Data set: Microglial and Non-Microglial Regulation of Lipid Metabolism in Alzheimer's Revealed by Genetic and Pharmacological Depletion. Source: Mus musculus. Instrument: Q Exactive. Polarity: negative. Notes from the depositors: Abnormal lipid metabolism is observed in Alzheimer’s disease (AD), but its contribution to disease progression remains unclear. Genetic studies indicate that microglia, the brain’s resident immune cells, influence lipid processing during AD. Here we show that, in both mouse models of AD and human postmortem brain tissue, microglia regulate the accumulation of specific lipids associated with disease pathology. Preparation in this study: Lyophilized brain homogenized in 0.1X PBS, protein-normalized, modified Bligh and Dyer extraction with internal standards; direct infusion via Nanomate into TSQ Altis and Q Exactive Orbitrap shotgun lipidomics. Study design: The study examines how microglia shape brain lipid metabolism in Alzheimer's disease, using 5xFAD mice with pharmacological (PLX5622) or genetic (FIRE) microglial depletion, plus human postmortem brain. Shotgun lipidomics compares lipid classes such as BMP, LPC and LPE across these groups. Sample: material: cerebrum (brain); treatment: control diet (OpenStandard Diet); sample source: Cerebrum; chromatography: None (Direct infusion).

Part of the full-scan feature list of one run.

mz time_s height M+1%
573.375 100 4.2e4 -
557.380 100 4.1e4 -
854.494 100 4.1e4 -
740.940 100 4.1e4 -
617.401 100 4.0e4 -
655.440 100 4.0e4 -
699.493 100 4.0e4 -
784.985 100 3.9e4 -
820.947 100 3.8e4 -
609.451 100 3.8e4 -
853.843 100 3.7e4 -
883.924 100 3.7e4 -
700.525 100 3.7e4 -
552.271 100 3.6e4 -
621.353 100 3.6e4 -
739.379 100 3.6e4 -
824.934 100 3.6e4 -
959.420 100 3.4e4 100
626.443 100 3.3e4 -
940.826 100 3.3e4 -
844.604 100 3.3e4 -
802.956 100 3.3e4 -
679.357 100 3.2e4 -
581.432 100 3.1e4 -
872.838 100 3.1e4 -
738.958 100 3.1e4 -
600.944 100 3.1e4 -
601.950 100 3.0e4 -
579.408 100 2.9e4 -
984.935 100 2.8e4 -
974.915 100 2.8e4 -
754.572 100 2.7e4 -
907.924 100 2.7e4 -
644.957 100 2.6e4 -
792.951 100 2.6e4 -
618.964 100 1.5e4 -
956.920 101 4.6e4 86
586.494 101 4.5e4 -
861.545 101 4.2e4 72
634.946 101 4.1e4 -
575.955 101 4.1e4 -
859.426 101 4.0e4 127
601.406 101 4.0e4 -
676.440 101 3.9e4 -
821.854 101 3.8e4 -
708.944 101 3.7e4 -
551.187 101 3.6e4 -
830.589 101 3.5e4 -
656.941 101 3.5e4 -
643.552 101 3.3e4 -
894.940 101 3.2e4 -
794.947 101 3.2e4 -
622.955 101 3.1e4 114
623.465 101 3.1e4 -
587.304 101 3.1e4 -
796.985 101 2.9e4 -
697.486 101 2.8e4 -
840.952 101 2.7e4 -
813.582 101 2.7e4 -
641.424 101 2.6e4 -
982.840 101 2.5e4 -
647.347 102 4.2e4 -
826.514 102 4.0e4 -
674.947 102 2.5e4 -
942.419 103 9.9e3 -
608.735 104 1.4e4 -
919.835 104 1.3e4 -
628.909 104 1.2e4 -
886.937 104 1.0e4 -
810.436 104 1.4e4 -
723.978 105 2.3e4 -
800.930 105 2.1e4 -
855.498 105 2.0e4 -
992.416 105 1.7e4 -
782.532 105 1.7e4 -
918.944 105 1.5e4 -
706.937 105 1.3e4 -
746.485 106 3.5e4 -
796.558 106 2.6e4 -
594.961 106 2.5e4 -
694.356 106 2.2e4 -
841.499 106 1.7e4 -
957.785 106 1.7e4 -
767.935 106 2.0e4 -
657.532 107 1.4e4 -
939.832 107 1.4e4 -
645.432 107 4.6e4 -
760.484 107 4.0e4 -
817.577 107 3.7e4 -
790.550 107 3.6e4 -
736.437 107 3.5e4 -
727.001 107 3.4e4 85
821.538 107 3.2e4 -
826.547 107 3.1e4 -
747.977 107 2.9e4 -
598.494 107 2.8e4 -
773.490 107 2.8e4 -
823.530 107 2.6e4 -
593.234 107 2.5e4 -
723.476 107 2.4e4 -
780.528 107 2.3e4 -
838.537 107 2.3e4 -
876.619 107 2.0e4 -
647.429 107 1.8e4 -
634.334 107 1.8e4 -
792.527 107 1.7e4 -
769.390 107 1.7e4 -
607.359 107 1.6e4 -
617.401 108 4.5e4 -
689.458 108 4.4e4 -
806.544 108 4.3e4 49
739.379 108 4.0e4 41
661.427 108 4.0e4 -
776.557 108 3.9e4 -
820.560 108 3.8e4 -
761.993 108 3.6e4 -
880.509 108 3.5e4 -
733.484 108 3.5e4 -
842.545 108 3.5e4 42
724.985 108 3.3e4 86
892.614 108 3.2e4 -
673.551 108 3.0e4 -
621.353 108 3.0e4 -
777.510 108 3.0e4 -
863.654 108 2.9e4 -
571.109 108 2.8e4 -
798.482 108 2.8e4 50
828.509 108 2.7e4 -
556.315 108 2.6e4 -
911.555 108 2.5e4 -
861.638 108 2.5e4 -
789.524 108 2.3e4 -
848.634 108 2.3e4 -
651.384 108 2.3e4 -
795.441 108 2.2e4 -
691.454 108 2.0e4 -
577.439 108 2.0e4 -
729.526 108 2.0e4 -
996.971 108 2.0e4 -
793.503 108 1.8e4 -
658.443 108 1.8e4 -
847.641 108 1.8e4 -
866.544 108 1.7e4 -
869.563 108 1.7e4 -
692.529 108 1.4e4 -
684.472 108 1.2e4 -
871.530 108 1.1e4 -
557.380 108 4.1e4 -
736.483 108 4.0e4 90
721.463 108 3.1e4 -
766.513 108 3.0e4 -
723.261 108 2.6e4 -
819.532 108 2.1e4 -
705.432 108 2.0e4 -
713.492 108 1.9e4 -
602.507 108 1.9e4 -
563.333 108 1.4e4 -
714.370 108 1.3e4 -
551.187 109 3.2e4 -
603.249 109 2.4e4 -
707.449 109 1.8e4 -
902.931 109 1.4e4 -
553.184 109 1.3e4 -
845.563 109 3.5e4 72
723.514 109 2.7e4 -
691.525 109 2.6e4 -
781.532 109 2.0e4 -
634.946 109 1.8e4 -
580.279 109 1.7e4 -
575.372 109 1.3e4 -
868.560 110 3.3e4 -
827.516 110 3.0e4 -
638.293 110 2.6e4 -
754.572 110 1.5e4 -
603.403 110 1.4e4 -
822.540 110 1.2e4 -
567.948 113 1.1e4 -
618.404 113 1.1e4 -
674.555 113 8.1e3 -
820.947 114 1.2e4 -
680.361 114 1.1e4 -
663.423 114 9.7e3 -
553.274 114 9.6e3 -
841.500 114 7.9e3 -
847.563 115 1.2e4 -
874.928 115 1.2e4 -
788.941 115 1.0e4 -
686.951 115 1.3e4 -
818.485 115 1.0e4 -
821.854 115 1.0e4 -
849.638 116 1.3e4 -
691.454 116 1.1e4 -
876.584 116 9.5e3 -
798.549 117 9.4e3 -
638.950 117 1.1e4 -
666.341 117 1.0e4 -
577.453 117 9.5e3 -
835.563 117 7.5e3 -
750.933 118 8.8e3 -
896.979 118 8.2e3 -
586.957 118 9.8e3 -
728.009 119 1.2e4 -
684.942 119 1.0e4 -
649.385 119 8.2e3 -
670.940 119 8.0e3 -
767.562 119 1.6e4 -
719.146 119 1.1e4 -
619.398 119 1.1e4 -
559.377 119 1.0e4 -
797.563 119 9.9e3 -
822.523 119 9.5e3 -
818.581 119 7.8e3 -
570.963 120 1.5e4 -
659.445 120 1.2e4 -
704.958 120 1.2e4 -
558.383 120 1.1e4 -
717.524 120 1.0e4 -
745.555 120 1.0e4 -
723.493 120 9.9e3 -
918.945 120 8.3e3 -
787.566 120 8.3e3 -
702.962 120 1.0e4 -
610.955 120 8.5e3 -
685.500 120 8.0e3 -
992.417 121 9.0e3 -
846.525 121 1.3e4 -
752.846 121 9.7e3 -
864.646 121 9.1e3 -
772.985 121 8.8e3 -
807.533 121 8.3e3 -
663.423 121 8.2e3 -
795.569 121 7.3e3 -
674.555 122 8.8e3 -
784.950 122 1.0e4 -
870.556 123 9.5e3 -
773.551 124 9.4e3 -
843.547 125 1.0e4 -
604.964 125 8.6e3 -
569.130 125 8.6e3 -
661.544 125 6.8e3 -
886.939 126 1.2e4 -
651.385 126 1.1e4 -
552.972 127 1.3e4 -
602.507 127 8.4e3 -
674.944 127 7.2e3 -
844.532 127 9.5e3 -
574.378 128 1.1e4 -
770.934 129 1.8e4 -
670.941 129 1.5e4 -
710.444 129 1.5e4 -
603.321 129 1.2e4 -
993.422 129 1.2e4 78
884.943 129 1.1e4 -
556.964 129 1.0e4 -
558.953 130 3.9e4 -
718.464 130 2.8e4 -
791.935 130 1.6e4 -
702.469 130 1.6e4 63
694.954 130 1.6e4 -
788.940 130 1.5e4 -
996.971 130 1.5e4 -
821.853 130 1.4e4 -
620.416 130 1.3e4 -
559.294 130 1.1e4 -
957.921 130 1.1e4 -
610.449 130 3.7e4 -
760.439 130 2.0e4 -
796.558 130 2.0e4 -
611.283 130 1.6e4 -
780.528 130 1.6e4 -
573.310 130 1.5e4 -
594.961 130 1.4e4 -
861.546 130 1.3e4 -
600.944 130 1.1e4 -
793.505 130 1.1e4 -
883.924 130 1.0e4 -
871.947 130 9.9e3 -
859.930 131 3.4e4 -
824.933 131 2.5e4 -
990.921 131 2.2e4 -
840.562 131 1.8e4 -
806.931 131 1.7e4 75
750.933 131 1.6e4 -
721.500 131 1.4e4 -
725.993 131 1.2e4 -
840.931 131 1.1e4 -
741.376 131 1.1e4 -
608.950 131 4.1e4 -
809.429 131 2.4e4 65
644.957 131 1.4e4 -
704.958 131 1.3e4 -
674.482 131 1.2e4 -
826.548 131 1.2e4 -
636.954 131 1.1e4 -
723.494 131 9.4e3 -
727.507 132 1.8e4 -
782.486 132 1.8e4 -
864.566 132 1.4e4 -
558.330 132 1.4e4 -
659.446 132 1.3e4 -
661.544 132 1.1e4 -
678.906 132 1.8e4 -
728.902 132 1.6e4 -
888.933 132 1.3e4 -
740.939 133 1.7e4 -
892.614 133 1.3e4 -
809.934 133 3.6e4 -
841.926 133 2.4e4 -
700.937 133 2.0e4 -
959.922 133 1.9e4 -
759.432 133 1.6e4 -
802.956 133 1.3e4 -
747.977 133 1.3e4 -
846.527 133 1.3e4 -
842.427 133 1.1e4 -
609.452 133 1.1e4 -
560.452 134 4.2e4 -
691.943 134 3.6e4 -
741.940 134 3.2e4 -
634.946 134 2.0e4 -
828.509 134 1.9e4 -
957.785 134 1.5e4 -
943.424 134 1.5e4 -
820.947 134 1.4e4 -
603.403 134 1.4e4 -
669.344 134 1.3e4 -
954.839 134 1.1e4 -
584.962 134 1.1e4 -
693.442 134 4.0e4 -
793.435 134 3.4e4 -
876.427 134 3.0e4 -
584.949 134 3.0e4 -
577.453 134 2.1e4 -
780.948 134 1.8e4 -
892.423 134 1.6e4 -
752.846 134 1.3e4 -
861.891 134 1.2e4 -
911.888 134 1.2e4 -
642.447 134 1.2e4 -
719.146 134 1.0e4 -
658.948 135 2.5e4 -
667.942 135 2.3e4 -
575.955 135 2.3e4 -
743.439 136 3.4e4 -
817.932 136 1.6e4 -
725.490 136 1.6e4 -
684.942 136 1.4e4 -
656.941 136 1.2e4 -
920.921 136 3.4e4 -
954.923 136 2.9e4 -
705.453 136 2.7e4 -
859.426 136 2.6e4 -
767.935 136 2.3e4 -
811.895 136 1.3e4 -
551.245 136 1.2e4 -
826.431 137 3.1e4 -
891.921 137 3.0e4 -
926.424 137 2.8e4 -
658.938 137 2.8e4 -
791.935 137 2.5e4 -
824.571 137 2.5e4 -
976.420 137 2.3e4 -
599.423 137 2.3e4 -
603.249 137 2.0e4 -
942.419 137 2.0e4 -
765.307 137 1.8e4 -
665.349 137 1.7e4 -
748.483 137 1.6e4 -
638.950 137 1.6e4 -
822.539 137 1.6e4 -
618.404 137 1.5e4 -
647.429 137 1.5e4 -
907.924 137 1.5e4 -
900.922 137 1.4e4 -
620.416 137 1.4e4 -
651.385 137 1.3e4 -
991.913 137 4.1e4 -
843.431 137 3.2e4 -
567.948 137 3.0e4 -
893.426 137 2.3e4 -
924.922 137 2.2e4 -
957.920 137 2.0e4 -
800.929 137 1.5e4 -
747.477 137 1.5e4 -
822.524 137 1.5e4 -
787.852 137 1.3e4 -
583.428 137 1.2e4 -
737.492 138 3.3e4 -
788.521 138 3.1e4 -
766.567 138 2.5e4 -
626.443 138 2.3e4 -
874.927 138 1.7e4 -
857.928 138 1.6e4 -
869.563 138 1.5e4 -
814.557 138 1.5e4 -
760.985 138 1.4e4 -
812.540 138 1.4e4 -
776.434 138 3.5e4 -
708.934 138 3.1e4 -
726.438 138 3.0e4 -
